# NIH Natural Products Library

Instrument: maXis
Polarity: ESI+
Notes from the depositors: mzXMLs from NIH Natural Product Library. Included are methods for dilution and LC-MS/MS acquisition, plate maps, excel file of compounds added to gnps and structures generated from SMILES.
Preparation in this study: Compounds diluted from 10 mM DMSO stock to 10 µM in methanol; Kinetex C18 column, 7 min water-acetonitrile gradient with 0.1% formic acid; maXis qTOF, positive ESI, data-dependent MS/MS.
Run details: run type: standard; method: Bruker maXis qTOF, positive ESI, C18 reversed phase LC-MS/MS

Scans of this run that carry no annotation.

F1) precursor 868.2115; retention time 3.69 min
strong (>30%): 863.628 846.790 838.430 777.534 684.676 680.895 636.869 611.034 584.097 494.880 450.961 379.771 371.029 148.030

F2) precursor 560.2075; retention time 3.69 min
strong (>30%): 497.074 458.716 449.981 446.905 444.669 441.305 398.338 396.929 347.018 291.115 285.105 240.094 239.083 175.124

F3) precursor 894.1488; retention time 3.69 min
strong (>30%): 892.418 890.451 886.690 790.877 679.924 670.904 546.934 356.860 300.028 267.172 183.055 154.091 120.984 97.036

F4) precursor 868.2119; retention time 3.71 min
strong (>30%): 739.008 728.157 707.426 647.829 549.869 511.181 467.254 449.854 413.878 288.918 277.729 182.025 148.963 102.025

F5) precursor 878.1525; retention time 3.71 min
strong (>30%): 860.862 793.054 769.727 645.142 550.033 411.238 408.287 391.273 390.286 342.921 331.247 258.102 231.176 162.093

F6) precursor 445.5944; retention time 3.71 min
strong (>30%): 408.293 398.342 398.316 348.219 330.129 308.183 303.193 251.011 244.993 237.952 237.157 157.087 122.072 121.060

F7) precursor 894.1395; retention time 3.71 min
strong (>30%): 892.438 879.455 821.303 673.276 632.764 615.710 597.204 429.028 422.433 390.275 356.070 217.046 193.001 132.988

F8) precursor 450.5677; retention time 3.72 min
strong (>30%): 408.311 408.286 378.185 364.190 347.110 244.175 164.106 145.049 134.090 121.084 120.082 110.058 102.065 97.028

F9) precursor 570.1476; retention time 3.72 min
strong (>30%): 567.799 554.288 499.343 390.857 372.283 320.886 289.040 273.931 163.090 162.087 159.114 145.102 122.099 103.059

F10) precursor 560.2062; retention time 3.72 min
strong (>30%): 558.377 554.523 450.732 396.147 385.145 368.988 367.337 293.909 257.086 239.077 235.142 126.093 107.963 107.084

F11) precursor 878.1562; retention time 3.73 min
strong (>30%): 876.461 873.868 839.997 838.901 565.875 410.069 408.296 408.169 285.161 251.178 163.088 162.089 147.065 122.100

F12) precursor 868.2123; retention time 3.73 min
strong (>30%): 868.200 843.097 781.589 666.111 641.986 574.797 547.883 523.202 518.823 468.878 430.274 420.447 336.911 312.918

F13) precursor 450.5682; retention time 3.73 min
strong (>30%): 418.250 408.285 377.698 341.221 251.200 163.039 148.109 142.090 128.063 122.085 121.085 120.072 107.100 95.070

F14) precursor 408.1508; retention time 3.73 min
strong (>30%): 391.274 390.896 370.331 268.823 189.053 183.122 162.095 157.099 147.118 146.103 145.104 134.092 133.096 120.079

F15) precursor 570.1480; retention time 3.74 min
strong (>30%): 553.319 464.055 441.827 431.340 425.010 407.016 398.870 321.161 263.130 253.135 244.978 178.131 162.097 156.942

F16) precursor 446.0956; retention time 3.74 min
strong (>30%): 430.823 408.289 404.202 396.318 373.224 360.164 324.827 286.861 275.984 195.907 190.114 138.950 112.076 98.986

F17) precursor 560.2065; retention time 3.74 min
strong (>30%): 544.664 483.168 445.731 426.850 422.973 394.944 390.684 351.089 341.008 337.134 309.880 232.940 224.960 121.979

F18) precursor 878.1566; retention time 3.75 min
strong (>30%): 658.894 627.835 571.353 532.719 504.785 472.769 367.907 296.049 200.145 162.116 162.090 158.094 145.049 129.056

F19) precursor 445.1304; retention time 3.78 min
strong (>30%): 399.347 398.340 397.790 237.154 211.145 183.147 138.095 121.066 112.076
medium (5-30%): 348.232 280.203 208.138 124.112 98.094

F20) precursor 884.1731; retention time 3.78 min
strong (>30%): 882.470 880.455 869.181 866.470 827.590 827.550 763.677 544.117 499.811 317.041 312.901 159.069 147.066 129.056

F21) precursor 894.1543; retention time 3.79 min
strong (>30%): 892.435 882.504 843.589 630.841 566.326 561.651 524.820 498.775 472.821 455.971 386.909 280.189 178.091 124.075

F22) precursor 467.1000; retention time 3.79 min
strong (>30%): 452.746 377.049 370.208 359.251 323.230 320.669 303.187 288.306 283.052 257.137 228.927 217.023 169.973 129.056

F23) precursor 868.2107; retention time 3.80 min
strong (>30%): 868.207 866.493
medium (5-30%): 866.659 866.591 865.107 825.673 774.462 749.831 646.331 639.720 626.878 530.260 177.057 159.117

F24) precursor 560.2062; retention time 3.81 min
strong (>30%): 558.377 522.889 521.706 456.676 399.331 397.845 394.921 380.352 289.040 285.054 276.113 272.241 150.129 98.078

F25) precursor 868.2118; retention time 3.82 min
strong (>30%): 866.484 862.546 805.389 765.240 763.562 633.779 570.839 551.823 543.541 525.267 462.843 412.807 253.208 98.096

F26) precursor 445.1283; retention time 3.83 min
strong (>30%): 398.349 348.221 308.193 280.213 238.154 211.145 138.093 121.066 112.074
medium (5-30%): 399.330 368.266 126.125 116.966 113.077

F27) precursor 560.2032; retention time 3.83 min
strong (>30%): 528.204 527.473 508.216 454.663 412.875 411.215 380.324 373.037 356.085 341.225 285.142 220.121 193.195 123.037

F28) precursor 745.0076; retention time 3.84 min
strong (>30%): 341.153 340.154 136.047 135.044
medium (5-30%): 580.629 567.786 565.791 422.101 404.098 361.423 275.112 240.921 204.100 191.107

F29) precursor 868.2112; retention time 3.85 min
strong (>30%): 866.482 850.953 826.714 788.790 724.430 710.410 682.542 671.120 627.336 550.234 498.033 466.713 398.347 391.279

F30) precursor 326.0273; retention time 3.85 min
strong (>30%): 136.052 135.041
medium (5-30%): 265.246 222.947 221.938 219.021 206.988 156.009 143.925 137.051 135.011

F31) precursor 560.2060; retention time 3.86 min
strong (>30%): 558.486 553.722 514.887 482.963 405.231 399.339 398.322 388.853 359.821 320.869 317.200 254.902 211.143 145.105

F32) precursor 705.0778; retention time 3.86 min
strong (>30%): 639.981 624.603 535.852 497.522 446.248 442.853 434.865 412.960 365.138 364.147 334.978 292.171 256.088 227.109

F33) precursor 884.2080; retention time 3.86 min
strong (>30%): 880.480 880.436 876.277 610.650 546.813 534.862 462.196 460.017 405.917 405.287 225.964 129.054 121.065 98.101

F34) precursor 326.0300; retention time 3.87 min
strong (>30%): 238.013 225.994 161.099 145.093 135.045 94.949
medium (5-30%): 237.121 187.026 165.015

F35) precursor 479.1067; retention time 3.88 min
strong (>30%): 446.753 445.755 398.334 317.686 309.176 289.280 286.006 211.146 211.071 203.033 197.040 168.028 148.107 121.063

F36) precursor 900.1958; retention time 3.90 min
strong (>30%): 889.976 741.440 727.021 677.912 452.200 384.314 382.311 369.323 368.315 342.907 261.248 260.228 147.070 135.004

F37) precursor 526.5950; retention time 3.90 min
strong (>30%): 523.289 477.020 420.248 399.345 398.335 396.334 383.675 317.147 262.060 242.930 205.077 159.001 145.013 135.041

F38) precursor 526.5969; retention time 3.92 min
strong (>30%): 454.785 454.230 445.752 440.983 438.133 398.341 347.095 337.884 323.942 294.076 230.082 206.991 114.925 98.096

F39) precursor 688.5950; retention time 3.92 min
strong (>30%): 616.299 607.800 562.708 546.091 510.120 496.843 492.717 474.888 448.871 441.836 391.885 381.180 288.915 175.086

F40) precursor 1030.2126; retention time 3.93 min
strong (>30%): 1002.809 982.437 858.365 813.644 764.040 720.241 713.862 708.666 577.482 556.860 378.306 360.969 191.891 133.984

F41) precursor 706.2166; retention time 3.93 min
strong (>30%): 576.798 565.000 560.388 537.959 520.820 467.806 422.867 401.095 398.326 386.142 383.975 382.050 361.866 98.099

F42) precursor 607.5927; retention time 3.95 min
strong (>30%): 604.834 593.965 527.290 502.511 498.975 430.989 168.185 165.117 162.136 133.979 128.950 124.090 101.951 97.030

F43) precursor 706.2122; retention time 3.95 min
strong (>30%): 633.653 598.158 563.894 559.451 527.267 526.810 494.823 463.006 417.108 344.102 255.096 236.882 199.065 149.063

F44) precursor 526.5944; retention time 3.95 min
strong (>30%): 488.235 454.235 446.241 398.342 396.310 396.180 362.180 359.149 297.057 280.216 225.905 220.949 170.030 156.945

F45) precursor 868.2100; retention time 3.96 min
strong (>30%): 866.489
medium (5-30%): 865.091 832.143 820.011 722.441 707.456 706.447 687.904 669.899 563.961 398.340 359.221 338.298 107.970

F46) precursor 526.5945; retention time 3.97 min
strong (>30%): 476.729 476.273 446.741 446.271 445.752 441.209 398.346 369.903 336.682 310.670 276.997 259.046 213.205 98.977

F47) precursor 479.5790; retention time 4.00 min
strong (>30%): 446.249 445.745 399.341 398.341 309.188
medium (5-30%): 454.334 382.326 380.328 376.203 335.678 317.683 303.177 201.011 98.095

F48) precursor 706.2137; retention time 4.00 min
strong (>30%): 630.841 627.387 618.337 560.387 508.696 458.311 435.230 399.336 398.336 385.204 332.905 177.110 126.131 98.093

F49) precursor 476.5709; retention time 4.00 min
strong (>30%): 446.245 445.747 399.347 398.341 308.680 201.006 159.000 98.977
medium (5-30%): 440.346 400.345 317.679 220.018 219.016 170.994

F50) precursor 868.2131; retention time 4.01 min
strong (>30%): 866.487

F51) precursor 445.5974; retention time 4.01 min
strong (>30%): 399.343 398.340 98.096
medium (5-30%): 400.345 380.333 372.719 366.308 338.285 209.127 206.190 145.099 126.125 99.100
weak (<5%): 139.138

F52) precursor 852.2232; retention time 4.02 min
strong (>30%): 850.453 850.267 828.323 808.023 760.068 699.972 673.752 541.784 442.326 398.345 360.130 301.146 135.001 127.038

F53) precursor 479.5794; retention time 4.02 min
strong (>30%): 446.757 446.252 445.739 426.335 399.343 398.339 381.334 372.806 370.029 221.014 170.992 142.999 133.165 124.991

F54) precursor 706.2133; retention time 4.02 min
strong (>30%): 696.968 660.458 560.390 516.921 483.680 459.168 445.752 413.257 360.871 356.348 336.203 303.891 258.780 239.086

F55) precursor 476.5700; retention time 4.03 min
strong (>30%): 445.749 399.341 398.339 381.071 158.995 129.052 110.983 98.979
medium (5-30%): 317.687 303.076 247.035 219.018 167.044 133.089

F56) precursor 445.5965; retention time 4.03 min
strong (>30%): 399.348 398.341 98.096
medium (5-30%): 400.346 381.879 381.325 380.329 366.313 343.213 241.124 206.190 205.042 182.976 131.088

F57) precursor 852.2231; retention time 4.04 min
strong (>30%): 836.442 808.000 699.792 687.594 658.593 654.900 615.854 590.787 583.106 458.916 452.306 434.807 398.321 255.951

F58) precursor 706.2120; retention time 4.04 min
strong (>30%): 704.412 554.181 508.920 501.913 469.029 454.132 415.504 337.098 323.169 295.309 266.846 243.097 134.016 107.967

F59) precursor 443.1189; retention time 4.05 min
strong (>30%): 398.346 398.312 382.303 371.266 368.873 361.351 337.902 335.043 325.172 313.197 251.178 211.152 121.027 112.071

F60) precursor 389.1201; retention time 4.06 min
strong (>30%): 346.880 334.974 318.889 296.871 283.122 249.720 230.030 189.074 160.072 156.885 107.858
medium (5-30%): 313.200 290.736 288.888

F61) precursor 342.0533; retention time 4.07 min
strong (>30%): 170.025 166.073 135.045
medium (5-30%): 296.881 268.067 240.112 235.044 194.989 184.039 174.071 136.061 121.104
weak (<5%): 235.079 211.025

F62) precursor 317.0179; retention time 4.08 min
strong (>30%): 315.183 312.267 234.858 218.103 211.111 189.040 159.901 113.087 111.148 98.099
medium (5-30%): 167.005 98.973

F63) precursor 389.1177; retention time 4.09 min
strong (>30%): 387.191 362.752 332.850 286.875 260.927 209.088 204.883 179.995 177.921 149.023 133.101 121.025 110.062
medium (5-30%): 387.265

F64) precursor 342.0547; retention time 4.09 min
strong (>30%): 238.179 184.044 180.011 170.124 170.020 167.986 150.010 143.005 135.046 112.014
medium (5-30%): 289.013 229.026 177.043 105.030

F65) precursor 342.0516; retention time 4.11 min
strong (>30%): 228.915 136.050 135.049
medium (5-30%): 308.845 206.119 181.086 180.009 170.025 144.958 102.944

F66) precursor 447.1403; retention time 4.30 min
strong (>30%): 445.240 371.236 366.074 279.188 241.113 234.907 173.138 157.100 135.078
medium (5-30%): 235.090 192.016 135.041

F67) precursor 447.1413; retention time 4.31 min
strong (>30%): 325.215 313.880 304.377 295.190 276.080 262.085 261.107 234.142 217.052 206.893 162.136 159.112 149.029 132.049

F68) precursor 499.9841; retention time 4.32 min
strong (>30%): 498.295 425.306 329.103 313.071 312.799 308.320 296.080 287.081 253.053 213.053 208.931 167.082 135.006 128.070

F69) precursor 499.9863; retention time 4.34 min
strong (>30%): 329.102 299.053 296.064 281.037 253.049
medium (5-30%): 341.099 330.100 314.075 283.058 282.051 167.068 163.039 144.065 116.071

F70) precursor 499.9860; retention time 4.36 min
strong (>30%): 329.101
medium (5-30%): 341.098 330.102 314.076 299.053 297.070 296.068 295.060 283.061 267.063 265.049 253.048 163.039 144.066

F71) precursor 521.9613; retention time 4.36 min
strong (>30%): 501.160 500.155 494.118 454.230 409.083 389.018 385.052 352.056 329.093 297.080 268.031 267.061 235.014 123.046

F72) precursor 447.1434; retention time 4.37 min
strong (>30%): 445.319 445.277 390.263 385.060 359.202 358.655 346.169 345.188 290.972 289.880 230.901 148.068
medium (5-30%): 119.084

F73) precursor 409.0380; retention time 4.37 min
strong (>30%): 361.385 331.965 273.118 245.029 218.053 217.049 202.250 150.074 149.073 132.074 129.967 109.074 109.031 107.063

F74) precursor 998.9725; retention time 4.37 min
strong (>30%): 501.157 500.152
medium (5-30%): 583.024 544.122 500.065 426.145 329.095 294.097 273.010 269.029 258.057 209.152 178.064 176.023

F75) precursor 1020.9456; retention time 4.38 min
strong (>30%): 523.139 522.135
medium (5-30%): 752.760 703.694 538.101 521.869 500.163 487.342 483.965 468.964 387.132 381.102 363.177 240.985

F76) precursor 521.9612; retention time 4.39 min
strong (>30%): 500.151 453.967 452.107 433.948 409.081 403.080 356.019 329.103 318.073 296.061 282.041 280.076 265.058 167.937

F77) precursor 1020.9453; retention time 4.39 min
strong (>30%): 522.138
medium (5-30%): 935.444 798.939 697.021 544.121 524.236 523.139 522.001 501.156 426.234 408.708 394.873 391.090 158.964

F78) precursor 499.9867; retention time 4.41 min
strong (>30%): 329.102 299.055 296.067
medium (5-30%): 314.075 309.074 297.073 295.061 283.059 267.065 253.050 178.062 163.038 144.066 114.054

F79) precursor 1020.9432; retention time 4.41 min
strong (>30%): 523.136 522.135
medium (5-30%): 595.896 544.118 539.951 539.111 538.028 522.207 435.068 374.052 329.106 162.123
weak (<5%): 737.116 425.030

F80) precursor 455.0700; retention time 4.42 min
strong (>30%): 425.189 398.170 354.172 345.059 320.145 290.148 268.138 265.937 263.098 262.285 193.051 146.058 144.937 111.081

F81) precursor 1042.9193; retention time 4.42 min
strong (>30%): 545.123 544.122
medium (5-30%): 897.602 728.963 542.108 538.121 523.175 523.137 522.149 478.699 469.085 392.078 373.075 350.914

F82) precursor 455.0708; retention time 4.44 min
strong (>30%): 427.176 402.915 368.904 333.003 323.151 318.059 311.210 290.141 248.110 235.145 220.972 214.165 170.075 113.072

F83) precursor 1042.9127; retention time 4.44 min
strong (>30%): 545.118 544.116
medium (5-30%): 995.211 869.504 787.980 597.754 522.123 514.815 500.160 489.313 486.368 455.240 280.096 200.029

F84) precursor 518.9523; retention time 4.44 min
strong (>30%): 513.127 500.156 443.059 425.006 373.029 367.034 330.176 329.099 328.086 315.858 314.071 283.055 215.057 155.118

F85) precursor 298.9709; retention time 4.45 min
strong (>30%): 281.093 278.902 268.038 234.057 227.964 222.104 212.052 188.018 185.056 170.012 163.045 124.008 116.063 114.012

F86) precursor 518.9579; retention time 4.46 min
strong (>30%): 501.152 500.151 451.050 414.770 409.074 387.101 364.966 341.115 319.052 249.177 218.950 203.115 184.996 103.043

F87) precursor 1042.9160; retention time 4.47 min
strong (>30%): 838.989 828.667 761.820 708.036 693.982 672.064 545.122 449.901 374.056 373.075 360.063 311.098 256.254 174.011

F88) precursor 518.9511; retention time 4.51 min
strong (>30%): 500.159 468.112 417.209 389.066 388.764 330.104 319.050 313.712 296.063 284.061 257.042 167.069 113.057 110.108

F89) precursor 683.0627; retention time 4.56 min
strong (>30%): 262.115 261.108
medium (5-30%): 681.465 445.170 445.164 386.678 374.725 262.088 260.920 210.141 197.783 149.075 134.014 107.059

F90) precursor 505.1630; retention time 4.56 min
strong (>30%): 490.250 486.205 446.183 445.165 429.292 428.665 405.079 389.100 367.144 330.002 278.961 255.060 194.114 143.093

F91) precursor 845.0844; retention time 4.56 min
strong (>30%): 424.193 423.190 149.071
medium (5-30%): 425.200 405.180 367.118 349.115 315.123 260.064 259.058 150.076 109.076
weak (<5%): 275.137 231.061
